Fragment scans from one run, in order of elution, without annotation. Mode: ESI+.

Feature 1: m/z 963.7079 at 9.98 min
# peak_mz,Int.
963.7100,1000
729.2284,42
692.8402,50
685.4043,67
488.8827,105
488.7928,46
430.9077,145
422.8880,48
421.8883,47
420.8836,117
362.9225,123
352.8953,133
336.9033,55
299.1761,104
299.1249,38
294.9376,57
243.9411,58
227.9522,65
226.9512,674
216.9252,125
200.9486,61
158.9637,222

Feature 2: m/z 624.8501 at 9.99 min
# peak_mz,Int.
623.0355,316
622.0312,1000
621.9039,64
621.8435,44
558.0190,60
540.0009,206
477.9853,114
475.9907,78
415.9566,47
413.9840,59
393.9483,47
331.9511,56
270.9813,47
259.0858,41
226.9510,368
226.8785,47
218.9207,87
216.9230,240
216.8881,42
200.9504,114
167.9978,42
158.9639,301

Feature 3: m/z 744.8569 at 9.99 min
# peak_mz,Int.
742.5098,110
741.5139,45
593.0015,35
420.8810,37
407.9855,37
404.9171,114
391.9195,37
362.9227,60
337.9240,56
336.9279,373
336.8892,76
270.9756,225
268.9420,39
268.9206,40
243.9377,45
226.9535,289
216.9227,133
200.9517,1000
189.0808,39
178.1174,37
158.9661,135
135.0033,122

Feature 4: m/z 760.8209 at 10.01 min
# peak_mz,Int.
692.5307,118
691.5208,147
691.4796,62
474.9297,51
430.8926,48
424.9726,39
422.8748,52
420.8823,81
362.9252,147
354.8836,43
352.8991,166
349.0348,37
336.9267,56
294.9369,78
227.9556,51
226.9491,1000
218.9187,110
216.9190,325
208.8912,52
200.9472,142
162.0485,92
158.9719,105

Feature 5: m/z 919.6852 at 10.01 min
# peak_mz,Int.
919.6822,1000
917.6369,50
854.6319,38
849.6679,65
849.6353,46
848.6646,73
514.9001,42
447.9032,38
446.8975,41
430.9091,44
420.8694,35
378.9426,39
362.9253,60
351.1107,46
326.8957,46
305.1030,35
294.9308,34
226.9494,313
226.9084,41
200.9510,60
158.9618,122
135.0029,34

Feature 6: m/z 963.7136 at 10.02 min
# peak_mz,Int.
963.7214,709
756.5525,64
713.4376,69
682.7906,79
624.8460,94
608.8737,78
556.8465,68
490.9315,65
488.8683,141
422.8824,155
420.8851,292
362.9259,162
354.8932,73
352.8965,168
336.9326,99
299.1670,104
294.9350,213
227.9599,108
226.9506,1000
216.9248,176
200.9561,284
158.9646,323

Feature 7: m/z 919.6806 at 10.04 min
# peak_mz,Int.
919.6889,1000
917.6089,135
854.6783,90
850.6627,57
849.6572,146
848.6245,203
438.1793,60
430.9128,87
379.9189,58
378.9095,91
362.9246,96
336.9121,71
310.9352,81
307.2688,63
294.9370,77
270.9679,57
243.9454,59
226.9488,738
216.9230,150
200.9529,119
158.9636,276
135.0039,76

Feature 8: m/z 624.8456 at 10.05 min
# peak_mz,Int.
623.0178,238
622.2711,47
622.0264,1000
558.0132,61
540.9983,50
540.0040,313
477.9956,112
430.9322,55
352.9652,59
351.9464,68
340.3518,56
331.9650,49
311.2917,45
274.9341,60
226.9509,578
218.9181,162
216.9203,266
216.8873,61
200.9511,164
167.9988,46
158.9663,338
135.0003,114

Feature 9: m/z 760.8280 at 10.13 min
# peak_mz,Int.
757.5468,43
694.5098,43
693.5245,55
691.5344,65
623.5031,43
430.8955,46
420.8918,91
368.9002,46
362.9112,91
354.8862,50
352.8911,143
294.9340,43
284.8978,42
270.9732,47
226.9515,1000
218.9705,55
218.9202,146
216.9261,384
200.9513,117
184.0784,49
158.9636,199
135.0068,43

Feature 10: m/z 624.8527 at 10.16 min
# peak_mz,Int.
623.0347,249
622.0322,1000
621.4695,59
557.9872,68
541.0065,63
540.0145,174
476.0060,69
455.9957,92
413.9790,71
362.9077,49
354.9674,58
352.9062,93
340.3553,115
311.2843,64
284.9096,66
227.9539,72
226.9510,663
218.9240,199
218.8840,49
216.9207,388
200.9499,117
158.9649,415

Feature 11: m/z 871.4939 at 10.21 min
# peak_mz,Int.
667.5161,170
642.7759,58
533.0107,57
530.9049,85
498.9028,57
430.9104,163
394.8893,156
362.9169,131
352.9166,57
350.1848,58
294.9293,92
270.9866,187
244.9815,60
243.9378,60
227.9611,53
226.9534,1000
226.9015,77
216.9237,74
200.9499,378
158.9628,631
120.9827,55
107.9517,57

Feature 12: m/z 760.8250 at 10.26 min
# peak_mz,Int.
695.5538,67
694.5450,74
694.4912,67
693.5383,186
566.8796,46
430.9090,48
422.8651,70
420.8661,75
389.0527,48
362.9239,85
354.8715,58
352.9065,100
352.8699,55
336.9116,52
294.9374,65
226.9504,1000
226.8904,55
218.9149,121
216.9230,293
200.9494,219
158.9579,153
125.9390,46

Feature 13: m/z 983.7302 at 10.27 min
# peak_mz,Int.
983.7380,1000
667.4985,60
646.9553,60
583.8922,59
566.8928,66
540.8915,66
472.9040,73
430.9261,125
430.8650,105
404.9039,89
378.9195,56
369.8803,66
362.9191,155
328.2261,71
294.9488,66
270.9810,189
226.9476,426
216.9230,97
216.9005,70
200.9523,168
158.9603,77
135.0009,149

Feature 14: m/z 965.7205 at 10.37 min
# peak_mz,Int.
965.7241,1000
898.7057,32
634.8888,30
498.9044,36
488.8335,31
430.9189,62
430.8720,29
422.8898,28
420.8819,121
362.9167,99
362.8738,31
356.0677,28
354.8839,28
352.8904,141
336.8976,35
294.9384,57
284.9001,32
226.9490,355
218.9191,40
216.9097,61
200.9576,32
158.9598,70

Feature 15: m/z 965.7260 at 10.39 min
# peak_mz,Int.
965.7267,1000
617.5392,21
556.8521,27
498.8964,35
430.9200,42
422.9257,20
422.8405,26
420.8828,49
390.9564,19
362.9258,65
354.8882,25
352.8925,59
309.2830,29
294.9407,31
286.9622,19
270.9662,26
226.9516,166
226.9007,33
226.8814,26
216.9208,76
200.9552,29
158.9626,54

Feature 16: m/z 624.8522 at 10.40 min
# peak_mz,Int.
623.0270,169
622.0269,1000
621.9461,143
621.8970,46
558.0181,89
541.0015,51
540.0063,130
539.9742,118
455.9871,88
437.0067,38
415.9662,60
352.8856,62
331.9630,47
309.9619,40
290.2364,34
270.9651,34
269.9351,35
226.9504,320
218.9101,84
216.9180,343
200.9545,156
158.9611,137

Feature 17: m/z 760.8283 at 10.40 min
# peak_mz,Int.
693.5513,49
648.4153,64
489.8976,49
430.9086,47
421.2192,57
406.9399,47
362.9254,246
362.8911,49
352.8883,139
352.8537,55
336.9261,61
326.9043,54
294.9372,190
286.9861,48
270.9712,117
227.9557,113
226.9503,1000
218.9167,262
216.9197,354
200.9510,230
158.9642,134
135.0046,111

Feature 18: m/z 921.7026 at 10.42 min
# peak_mz,Int.
921.6985,1000
857.5168,32
583.8898,48
514.8898,33
498.8860,33
447.9035,35
446.8949,35
430.8883,42
379.9250,44
362.9212,90
352.8752,36
312.0363,37
294.9496,40
244.9751,71
243.9362,44
226.9488,293
226.8880,34
218.9103,33
216.9211,88
200.9507,63
158.9673,39
135.0018,36

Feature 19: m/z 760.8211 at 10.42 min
# peak_mz,Int.
648.4589,74
647.4421,109
552.4565,73
535.3428,85
422.8701,64
420.8810,93
362.9231,84
354.8954,133
353.9283,65
352.8847,166
336.9203,68
294.9333,148
270.9748,72
227.9520,196
226.9463,1000
218.9179,160
216.9216,634
216.8905,67
200.9498,225
176.0686,54
158.9601,222
135.0056,120

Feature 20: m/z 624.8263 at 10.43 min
# peak_mz,Int.
623.0210,222
622.9613,41
622.0188,1000
621.9238,90
557.9958,67
540.0125,130
477.9716,69
475.9869,66
415.9654,48
413.9506,48
393.9743,41
340.3360,41
309.9529,37
267.9484,36
226.9485,386
218.9193,124
216.9130,146
216.8840,44
200.9495,194
176.0646,53
158.9651,218
158.9369,44

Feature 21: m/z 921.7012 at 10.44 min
# peak_mz,Int.
921.7007,1000
919.6237,19
854.6786,18
583.8805,25
566.8683,21
447.9079,31
430.9164,74
420.8819,20
378.9100,19
378.8382,16
362.9181,51
336.9237,28
310.9195,20
309.2658,28
270.9754,25
243.9604,19
243.9352,25
228.9560,18
226.9506,272
216.9259,40
200.9489,55
158.9621,55

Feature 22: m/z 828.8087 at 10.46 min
# peak_mz,Int.
759.5801,64
689.5148,49
488.7826,48
473.8970,49
430.9236,50
430.8840,51
420.8853,157
410.8454,60
362.9225,96
354.8909,73
352.8943,265
336.9243,96
294.9393,95
294.8982,75
270.9855,62
226.9514,1000
218.9160,202
216.9250,319
200.9560,144
200.9360,68
158.9621,186
135.0065,77

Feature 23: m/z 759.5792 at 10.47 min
# peak_mz,Int.
759.5833,951
757.5682,76
693.5439,106
648.4489,149
647.4562,248
420.8759,135
362.9270,127
361.2505,67
354.8879,82
352.8935,151
336.9386,141
336.9173,91
294.9346,92
284.9112,72
280.9952,79
270.9796,82
226.9520,1000
218.9142,213
216.9200,684
200.9552,393
158.9635,332
134.9986,156

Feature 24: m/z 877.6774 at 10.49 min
# peak_mz,Int.
877.6843,1000
608.8356,40
540.8870,70
539.2391,35
474.9427,46
472.9166,34
470.9555,38
437.1826,33
430.9111,87
404.9215,61
362.9292,37
336.9223,148
311.2871,35
300.9862,34
276.9396,34
270.9705,59
243.9488,35
226.9502,339
216.9294,65
216.8628,33
200.9533,347
158.9682,123

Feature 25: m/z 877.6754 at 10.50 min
# peak_mz,Int.
877.6799,1000
808.4585,30
715.6585,25
540.9019,41
472.8896,58
437.2042,24
430.9128,37
404.9152,68
362.9168,35
336.9250,143
336.8333,28
294.8534,24
270.9656,69
226.9519,417
226.9178,66
218.9204,35
216.9183,48
216.8363,24
200.9493,133
158.9627,115
137.1196,25
135.0065,43

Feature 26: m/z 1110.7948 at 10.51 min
# peak_mz,Int.
770.8387,84
770.7960,74
702.8743,118
634.8699,178
567.8830,66
566.8854,339
498.8985,293
498.8290,123
431.9180,70
430.9126,791
363.9312,68
362.9287,434
352.8853,82
336.9269,66
294.9423,99
270.9769,69
270.9470,80
226.9489,1000
226.9133,143
200.9455,70
158.9609,221
135.0055,75

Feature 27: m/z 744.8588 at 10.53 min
# peak_mz,Int.
741.5673,104
603.5528,74
474.9258,87
472.9126,156
472.8829,149
464.8683,56
430.9015,78
406.9361,123
404.9155,350
362.9309,99
336.9250,679
294.9373,134
294.9037,54
270.9733,406
270.0020,59
226.9521,542
226.9221,148
216.9196,65
200.9525,1000
190.9226,57
158.9610,151
135.0031,167

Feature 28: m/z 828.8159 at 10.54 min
# peak_mz,Int.
488.8721,73
430.8820,64
420.9039,131
420.8741,103
404.9183,58
362.9354,150
354.8925,69
352.8969,159
336.9313,112
294.9406,87
286.9562,58
270.9771,68
228.9539,55
227.9556,75
226.9516,1000
218.9191,153
216.9240,384
200.9493,157
185.0735,54
184.0693,83
158.9557,175
146.9807,61

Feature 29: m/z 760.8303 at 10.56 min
# peak_mz,Int.
695.5648,71
647.4407,79
488.8759,51
422.8792,40
420.8923,55
404.9176,58
362.9307,44
354.8988,112
352.9011,74
336.9290,101
294.9345,64
286.9502,38
280.9922,38
234.9353,43
226.9516,1000
226.9221,132
218.9179,150
216.9224,273
215.9717,41
200.9478,124
158.9666,151
158.9442,41

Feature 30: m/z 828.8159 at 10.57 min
# peak_mz,Int.
759.5797,60
678.7387,44
430.9097,121
420.8955,132
420.8363,46
404.9130,44
378.9404,48
362.9126,122
354.8855,83
352.9009,257
309.2888,43
294.9360,91
288.0063,47
284.9183,64
270.9792,120
226.9514,1000
218.9244,181
216.9232,314
200.9525,198
200.9162,48
184.0682,52
158.9649,267

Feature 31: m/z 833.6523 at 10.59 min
# peak_mz,Int.
833.6434,549
696.5567,70
695.5743,98
695.4785,56
430.9141,97
362.9205,210
356.9769,65
354.8842,90
336.9052,87
298.9807,68
270.9762,103
239.9639,70
230.9729,72
227.9464,111
226.9493,1000
218.9198,202
216.9277,95
200.9543,140
200.9256,67
176.0656,66
158.9642,240
135.0061,71

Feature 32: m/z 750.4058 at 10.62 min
# peak_mz,Int.
750.4169,60
712.3828,207
712.3358,70
712.2460,36
711.3791,660
710.3885,469
710.2748,69
710.1717,22
709.3815,1000
709.1913,41
709.1592,26
695.3113,27
694.3435,35
681.5362,21
270.9735,50
243.9422,24
226.9495,202
216.9193,48
200.9528,47
158.9630,56
135.0042,39
134.9823,26

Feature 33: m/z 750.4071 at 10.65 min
# peak_mz,Int.
750.4030,46
713.3723,30
712.3810,143
711.3781,633
711.1116,26
710.3839,450
710.2042,15
709.3807,1000
709.1892,24
695.3356,14
693.3510,44
653.3289,15
430.9106,18
420.8819,15
294.9424,17
270.9715,27
243.9118,20
226.9520,170
216.9206,35
200.9548,47
158.9608,46
134.9808,24

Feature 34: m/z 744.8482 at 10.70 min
# peak_mz,Int.
474.9362,96
467.3871,50
406.9341,60
404.9185,124
404.8359,68
362.9237,109
338.9666,81
337.9421,63
336.9239,449
307.1886,54
303.0612,49
294.9297,69
270.9758,384
270.9446,84
270.9059,57
226.9503,608
216.9223,117
200.9512,1000
176.0637,53
158.9629,239
135.0033,358
132.9903,57

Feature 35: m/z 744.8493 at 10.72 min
# peak_mz,Int.
474.9318,46
430.8434,37
404.9135,78
404.8476,57
369.2206,36
338.9933,37
336.9238,297
294.9318,37
271.9910,57
270.9787,238
268.9605,36
265.9568,45
226.9496,515
226.0012,45
211.0890,36
201.9499,55
200.9510,1000
183.0785,36
158.9613,97
135.0040,145

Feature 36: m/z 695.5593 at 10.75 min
# peak_mz,Int.
695.5604,427
558.9207,53
430.3744,51
420.8834,50
406.9418,44
375.9305,47
352.8879,68
327.2682,44
311.3041,50
289.9172,44
287.9554,48
272.0111,44
270.9715,61
227.9506,73
226.9513,1000
218.9152,177
216.9213,435
200.9515,220
176.0674,58
175.8372,52
158.9623,281
135.0042,117

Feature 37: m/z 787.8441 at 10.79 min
# peak_mz,Int.
594.2281,61
430.8640,61
380.9837,65
379.9308,70
362.9178,152
313.0421,80
312.0278,69
311.9331,60
310.9287,151
294.9203,90
287.9545,65
270.9731,81
244.9651,93
243.9400,160
242.9322,74
226.9495,1000
216.9259,66
200.9502,200
184.0722,101
176.0666,84
174.9561,76
158.9626,282

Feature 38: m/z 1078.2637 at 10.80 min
# peak_mz,Int.
1078.2677,557
808.5067,68
604.9191,60
600.8712,106
566.8733,84
498.9050,87
474.9488,65
472.8807,88
468.9866,58
430.9145,279
420.8783,72
406.9496,62
362.9123,237
352.8975,73
336.9153,85
311.9244,73
294.9379,134
270.9699,194
243.9461,59
226.9516,1000
158.9678,161
158.9535,124

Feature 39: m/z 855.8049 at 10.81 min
# peak_mz,Int.
852.6660,152
447.9034,155
446.9068,72
430.9164,113
380.9496,83
378.9116,99
362.9231,149
336.9027,78
312.0477,90
310.9225,151
310.8818,71
256.9676,78
255.9758,74
252.9746,83
244.9788,111
243.9438,233
242.9343,78
226.9508,1000
218.9202,71
200.9535,162
158.9635,293
134.9978,99

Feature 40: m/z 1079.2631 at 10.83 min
# peak_mz,Int.
1079.2715,1000
1077.2692,903
708.0756,52
634.8855,84
566.8989,59
536.9150,51
498.9142,191
472.8923,75
437.1763,68
431.9260,65
430.9106,164
420.8785,67
404.9160,63
362.9245,104
362.8915,62
336.9320,134
270.9605,71
228.9505,66
226.9531,498
216.9226,92
200.9367,52
158.9627,337

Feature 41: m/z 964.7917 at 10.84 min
# peak_mz,Int.
624.8504,51
608.8488,55
556.8665,72
498.8964,54
488.8734,116
476.9360,52
430.9053,92
421.8911,49
420.8755,117
406.9478,62
362.9226,222
354.8984,76
352.8915,267
336.9217,54
270.9789,64
227.9518,49
226.9518,1000
226.8973,95
218.9187,98
216.9229,274
158.9663,103
158.9493,72

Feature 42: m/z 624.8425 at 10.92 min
# peak_mz,Int.
623.0262,189
622.0269,1000
621.8941,75
558.0284,66
557.9893,120
541.0126,67
539.9982,180
539.9185,55
477.9802,149
415.9767,51
393.9678,81
340.3590,58
287.0399,43
226.9466,360
218.9133,75
216.9223,344
200.9506,197
176.0566,46
172.0223,57
162.0519,75
158.9619,161
120.9845,55

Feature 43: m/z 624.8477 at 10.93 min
# peak_mz,Int.
623.0281,137
622.0291,1000
621.9581,126
621.8765,43
540.9924,56
540.0092,179
477.9811,99
476.0016,49
415.9672,50
413.9773,49
393.9713,43
391.9958,51
340.3659,58
311.2832,46
287.1536,50
282.9682,44
270.9612,57
226.9539,238
218.9203,119
216.9199,137
200.9543,101
158.9641,228

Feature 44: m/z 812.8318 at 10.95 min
# peak_mz,Int.
788.9250,66
744.4574,59
678.9583,56
652.8818,61
472.9040,89
406.9544,88
404.9180,189
362.9079,65
336.9246,248
307.0167,56
272.0148,57
270.9805,411
270.9322,85
269.9979,106
269.9675,64
268.9684,80
268.9330,61
226.9506,435
200.9496,1000
158.9665,188
135.0019,248

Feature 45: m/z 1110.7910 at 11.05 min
# peak_mz,Int.
906.8245,43
838.8296,86
770.8434,76
702.8732,146
702.8172,118
634.8636,143
634.8011,54
624.8384,42
568.8267,45
566.8884,177
498.8982,293
430.9124,618
363.9241,68
362.9258,474
294.9337,52
270.9781,39
268.9662,38
258.9540,49
228.9614,43
226.9523,1000
200.9510,62
158.9641,53

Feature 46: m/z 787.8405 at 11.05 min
# peak_mz,Int.
670.8880,50
519.0745,53
517.9864,51
447.8895,57
430.9134,56
380.9590,72
362.9269,109
326.2099,51
294.9371,91
270.9636,129
244.9776,68
244.9602,57
243.9402,240
226.9497,1000
200.9464,64
177.0175,51
176.0667,66
176.0201,60
175.0267,53
165.0089,51
158.9620,246
136.0050,86

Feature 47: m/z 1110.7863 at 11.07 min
# peak_mz,Int.
838.8596,72
770.8610,79
702.8837,113
702.8182,83
634.8653,236
634.7860,63
632.8655,77
570.9354,60
567.8469,71
566.8729,290
498.8972,393
498.8263,71
431.9018,86
430.9156,707
430.8444,65
404.8978,58
362.9268,433
294.9370,220
226.9511,1000
216.9091,98
158.9599,201
135.0026,69

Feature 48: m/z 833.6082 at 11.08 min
# peak_mz,Int.
833.6012,800
831.5970,57
830.6929,63
792.9785,48
608.8748,52
430.9126,139
403.9291,60
372.9244,52
362.9269,105
316.2272,47
294.9391,60
287.9283,50
270.9836,101
244.9781,51
243.9429,82
227.0801,55
226.9509,1000
218.9268,66
200.9435,211
198.9565,50
158.9618,187
134.9951,64

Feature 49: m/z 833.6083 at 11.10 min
# peak_mz,Int.
833.6023,917
831.6309,96
831.5500,70
765.1877,118
765.1182,54
764.1877,58
498.9015,70
430.9157,193
426.0531,58
424.9405,53
404.9222,54
397.2353,58
362.9461,102
362.8950,59
352.8892,64
336.9212,61
270.9838,122
227.9464,57
226.9512,1000
200.9455,52
158.9662,220
135.0016,106

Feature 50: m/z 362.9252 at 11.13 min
# peak_mz,Int.
361.1534,161
361.0520,47
226.9530,219
226.7954,54
158.9637,1000

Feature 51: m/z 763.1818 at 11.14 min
# peak_mz,Int.
430.8931,77
422.8753,66
420.8854,112
362.9113,64
361.0177,99
358.9702,54
354.8813,102
352.8856,88
336.9253,87
299.0573,86
298.0214,63
294.9367,123
270.9825,118
243.9430,56
226.9497,1000
226.9097,54
218.9178,91
216.9211,316
201.9468,54
200.9561,112
158.9626,229
134.9973,91

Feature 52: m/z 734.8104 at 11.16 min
# peak_mz,Int.
623.7159,38
566.9006,45
465.2084,46
430.8979,68
410.8603,40
392.8848,46
362.9212,192
294.9240,39
270.9840,48
270.9398,66
259.1034,42
243.9397,60
227.9619,43
226.9530,1000
216.9225,38
200.9508,175
158.9661,291
158.8988,37

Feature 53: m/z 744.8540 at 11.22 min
# peak_mz,Int.
472.8882,60
430.9219,60
422.9463,50
406.9397,68
404.8985,63
362.9251,144
338.9292,64
336.9233,302
299.0556,67
276.9544,47
271.9696,59
270.9767,650
269.9885,96
268.9500,77
265.9615,58
226.9519,511
200.9501,1000
135.0030,203
133.9395,46

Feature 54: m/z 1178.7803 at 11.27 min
# peak_mz,Int.
906.7996,106
770.8536,207
770.8085,204
702.8636,349
634.8885,389
634.8220,80
567.8909,88
566.8854,614
566.8316,178
498.9008,683
431.9166,141
430.9105,1000
430.7939,73
404.8983,85
367.1115,72
362.9246,664
362.8512,75
294.9408,89
270.9883,77
226.9533,892
176.0399,91
158.9650,176

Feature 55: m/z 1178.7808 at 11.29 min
# peak_mz,Int.
906.8212,55
838.8363,76
770.8600,241
702.8761,320
676.8127,55
634.8768,313
570.9023,70
566.8867,380
566.7913,73
498.9060,380
498.8532,121
498.7879,62
444.8389,52
432.8952,65
430.9127,675
362.9207,293
294.9420,126
285.9512,56
270.9679,96
227.9571,94
226.9535,1000
156.9294,54

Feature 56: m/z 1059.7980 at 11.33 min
# peak_mz,Int.
702.8771,78
651.8705,73
604.8538,56
583.9152,57
566.8928,92
532.9029,60
516.9360,65
498.9024,141
474.9435,64
472.9067,56
447.8801,136
432.9224,65
430.9058,256
430.8567,102
383.1528,57
362.9252,177
299.0096,77
270.9845,71
244.9718,82
243.9479,85
226.9544,1000
158.9661,345

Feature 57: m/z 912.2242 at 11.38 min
# peak_mz,Int.
912.2211,1000
909.6592,36
666.8477,30
437.1800,91
435.0988,33
432.9197,35
431.0604,35
430.9072,54
430.8888,48
404.9073,28
363.9136,35
362.9241,53
336.9275,50
312.9737,33
298.0291,50
270.9818,34
243.9411,36
227.9495,60
226.9511,609
200.9446,51
158.9630,88
135.0005,39

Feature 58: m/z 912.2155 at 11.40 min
# peak_mz,Int.
912.2201,1000
498.8970,40
472.9029,30
436.9714,32
432.0971,31
430.9164,86
363.9193,36
362.9291,110
336.9293,30
301.0245,28
299.1283,39
298.0286,60
294.9223,37
270.9847,32
227.9576,28
226.9522,380
216.9213,30
200.9551,62
160.9683,32
158.9660,77
150.0533,28
135.0001,35

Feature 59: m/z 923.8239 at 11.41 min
# peak_mz,Int.
855.7601,45
855.7242,47
634.8607,45
566.8918,55
498.8551,49
448.9469,77
447.9039,118
447.8377,50
430.9131,171
379.9167,68
362.9266,257
312.0439,83
311.9404,66
311.0169,49
294.9368,52
270.9716,55
244.9736,50
243.9384,137
242.9416,50
226.9522,1000
200.9561,97
158.9586,103

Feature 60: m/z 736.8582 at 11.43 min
# peak_mz,Int.
671.6122,53
670.6066,109
566.8577,53
464.8977,45
430.9202,106
430.8789,43
363.9236,35
362.9232,205
353.2111,43
294.9355,72
270.9766,47
243.9494,51
228.9620,59
227.9626,45
226.9495,1000
200.9504,43
176.0708,53
162.0493,32
158.9637,91
135.0015,60

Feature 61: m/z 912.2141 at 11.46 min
# peak_mz,Int.
912.2137,1000
908.7090,31
592.7912,22
583.8700,32
437.1821,35
430.9107,55
362.9241,107
361.0233,26
360.9506,22
359.0246,28
336.9383,27
299.0674,28
294.9385,23
270.9804,46
241.0966,28
239.0933,30
227.9581,39
226.9493,309
200.9522,64
167.0574,43
158.9703,55
135.0007,24

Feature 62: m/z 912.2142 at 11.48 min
# peak_mz,Int.
912.2161,1000
447.9066,17
431.9257,38
430.9193,22
362.9232,39
361.0121,20
359.0140,24
357.0555,22
355.0663,23
300.0414,20
299.0635,23
298.0363,26
294.9381,27
270.9847,22
270.9545,22
227.9565,30
226.9510,220
200.9526,49
200.9301,22
176.0665,19
162.0209,23
158.9631,140

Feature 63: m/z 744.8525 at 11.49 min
# peak_mz,Int.
741.6312,81
741.5667,82
676.5930,50
404.9054,91
362.9160,56
360.2311,72
336.9245,318
298.0124,51
280.9972,55
270.9815,492
270.9287,80
270.0015,108
243.0726,52
226.9473,497
201.0932,49
200.9506,1000
200.8995,115
174.0547,54
167.0558,51
158.9606,118
135.0045,358
133.9825,56

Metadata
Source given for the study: animalia
Mass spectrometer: maXis
Preparation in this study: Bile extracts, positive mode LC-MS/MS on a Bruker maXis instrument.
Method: positive mode LC-MS/MS, maXis
Material: bile
Study: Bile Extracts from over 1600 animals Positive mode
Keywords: Bile Acids, Animals, Bile Salts
